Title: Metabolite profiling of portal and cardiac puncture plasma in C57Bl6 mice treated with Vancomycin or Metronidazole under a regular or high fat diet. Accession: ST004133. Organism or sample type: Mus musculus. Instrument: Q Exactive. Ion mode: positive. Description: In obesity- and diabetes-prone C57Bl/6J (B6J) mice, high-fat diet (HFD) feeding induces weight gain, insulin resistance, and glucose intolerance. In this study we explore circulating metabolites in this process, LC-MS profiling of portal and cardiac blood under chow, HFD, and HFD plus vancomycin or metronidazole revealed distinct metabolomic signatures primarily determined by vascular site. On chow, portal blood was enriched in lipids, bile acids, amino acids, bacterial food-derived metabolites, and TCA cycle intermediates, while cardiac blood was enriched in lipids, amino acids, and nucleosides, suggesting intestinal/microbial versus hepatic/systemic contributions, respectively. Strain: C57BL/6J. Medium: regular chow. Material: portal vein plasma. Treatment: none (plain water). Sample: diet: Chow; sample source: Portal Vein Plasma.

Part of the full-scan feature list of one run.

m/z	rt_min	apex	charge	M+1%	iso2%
84.959	9.19	6.7e5	-	-	-
157.169	9.19	4.2e5	1	11	-
243.181	9.20	2.3e5	2	31	-
229.117	9.21	5.0e5	1	13	-
102.127	9.21	2.4e6	-	-	-
138.054	9.21	7.4e5	-	-	-
171.184	9.21	5.9e5	-	-	-
131.128	9.22	2.3e5	-	-	-
138.054	9.24	1.5e6	-	-	-
174.134	9.24	6.5e5	-	-	-
241.029	9.25	5.1e5	-	-	-
140.603	9.25	3.3e5	-	-	-
112.086	9.25	1.1e6	-	-	-
148.102	9.26	2.0e5	-	-	-
138.054	9.26	1.8e6	1	8	-
292.195	9.26	1.5e6	1	10	-
276.099	9.26	7.5e5	-	-	-
110.581	9.26	4.5e5	-	-	-
140.603	9.26	4.4e5	-	-	-
140.606	9.27	2.1e6	-	-	-
312.164	9.27	1.8e6	1	13	1
279.202	9.27	1.4e6	1	13	-
102.127	9.28	2.5e6	-	-	-
112.086	9.28	1.5e6	1	6	-
694.415	9.28	7.0e5	2	79	-
450.210	9.28	5.1e5	1	18	-
422.295	9.28	2.3e5	1	27	-
349.228	9.29	1.6e6	1	13	-
197.100	9.29	1.0e6	-	-	-
176.115	9.29	9.7e5	1	7	-
130.097	9.29	3.6e5	-	-	-
468.956	9.29	2.5e5	-	-	-
650.892	9.30	3.0e5	-	-	-
371.210	9.30	2.4e5	1	19	-
158.091	9.30	2.2e5	-	-	-
132.101	9.31	1.2e6	1	7	-
318.211	9.31	2.6e6	1	13	2
287.140	9.32	1.9e6	1	13	5
175.112	9.32	3.6e5	-	-	-
84.959	9.33	5.0e5	-	-	-
